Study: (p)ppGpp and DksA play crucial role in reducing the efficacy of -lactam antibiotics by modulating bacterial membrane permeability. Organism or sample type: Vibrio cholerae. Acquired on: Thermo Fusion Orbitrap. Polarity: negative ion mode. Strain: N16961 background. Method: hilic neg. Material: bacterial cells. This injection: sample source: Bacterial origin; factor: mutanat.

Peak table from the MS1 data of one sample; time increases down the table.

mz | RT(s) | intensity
214.950 | 820 | 4.8e3
129.056 | 822 | 3.9e4
157.087 | 822 | 3.8e4
346.928 | 822 | 4.8e3
98.967 | 826 | 5.3e4
662.767 | 826 | 4.8e3
530.850 | 827 | 4.8e3
384.784 | 827 | 4.7e3
129.056 | 829 | 3.9e4
94.030 | 829 | 5.3e3
336.971 | 829 | 5.2e3
101.024 | 831 | 4.8e4
127.001 | 831 | 4.4e4
241.181 | 831 | 7.1e3
98.967 | 833 | 5.5e4
132.020 | 834 | 5.4e3
135.031 | 834 | 5.1e3
134.036 | 836 | 4.9e3
352.213 | 838 | 5.6e3
312.927 | 838 | 5.6e3
98.967 | 841 | 4.7e4
96.960 | 841 | 4.9e3
176.981 | 847 | 7.0e3
384.867 | 849 | 1.6e4
662.767 | 850 | 5.0e3
408.771 | 852 | 5.0e3
372.813 | 852 | 5.0e3
137.035 | 856 | 1.4e4
468.868 | 857 | 6.5e3
221.067 | 857 | 5.2e3
368.836 | 859 | 2.8e4
98.025 | 859 | 2.7e4
420.721 | 859 | 5.5e3
127.001 | 863 | 4.0e4
105.019 | 863 | 2.7e4
566.769 | 863 | 4.8e3
101.024 | 864 | 5.4e4
309.171 | 864 | 4.9e3
98.967 | 866 | 5.1e4
111.009 | 866 | 5.1e3
129.056 | 868 | 3.5e4
396.980 | 870 | 4.8e3
147.030 | 875 | 4.7e3
312.933 | 879 | 7.1e3
223.082 | 880 | 6.6e3
122.036 | 880 | 6.0e3
269.212 | 882 | 2.4e4
203.023 | 884 | 1.2e4
98.025 | 886 | 2.8e4
180.840 | 886 | 6.4e3
157.087 | 889 | 3.8e4
530.850 | 889 | 5.1e3
162.940 | 889 | 4.9e3
130.957 | 889 | 4.7e3
98.967 | 891 | 4.9e4
352.213 | 891 | 5.7e3
119.947 | 891 | 5.0e3
123.028 | 893 | 5.8e3
129.019 | 893 | 5.8e3
494.958 | 893 | 4.9e3
248.869 | 895 | 4.7e3
172.958 | 896 | 2.5e4
112.999 | 896 | 6.2e3
686.812 | 896 | 4.7e3
294.903 | 898 | 4.5e4
299.003 | 898 | 8.1e3
346.928 | 898 | 4.9e3
86.025 | 900 | 8.3e3
378.865 | 900 | 5.7e3
126.019 | 900 | 4.8e3
288.888 | 902 | 1.0e4
492.856 | 902 | 6.5e3
123.009 | 902 | 5.8e3
98.967 | 903 | 4.7e4
143.071 | 903 | 3.7e4
103.040 | 903 | 8.9e3
215.010 | 907 | 7.7e3
72.009 | 907 | 5.1e3
161.045 | 910 | 9.2e3
232.837 | 910 | 5.1e3
108.902 | 912 | 5.3e4
522.779 | 912 | 4.7e3
220.996 | 912 | 4.7e3
88.004 | 914 | 7.9e3
236.971 | 914 | 4.7e3
408.912 | 916 | 1.3e4
127.001 | 919 | 3.8e4
151.061 | 919 | 9.3e3
330.898 | 921 | 5.4e3
270.216 | 921 | 5.3e3
187.010 | 926 | 8.2e3
127.040 | 926 | 6.1e3
169.087 | 928 | 5.7e3
98.967 | 930 | 5.2e4
140.035 | 930 | 4.9e3
172.106 | 932 | 4.8e3
113.024 | 933 | 8.9e3
272.913 | 933 | 6.1e3
306.854 | 933 | 5.1e3
127.001 | 935 | 3.8e4
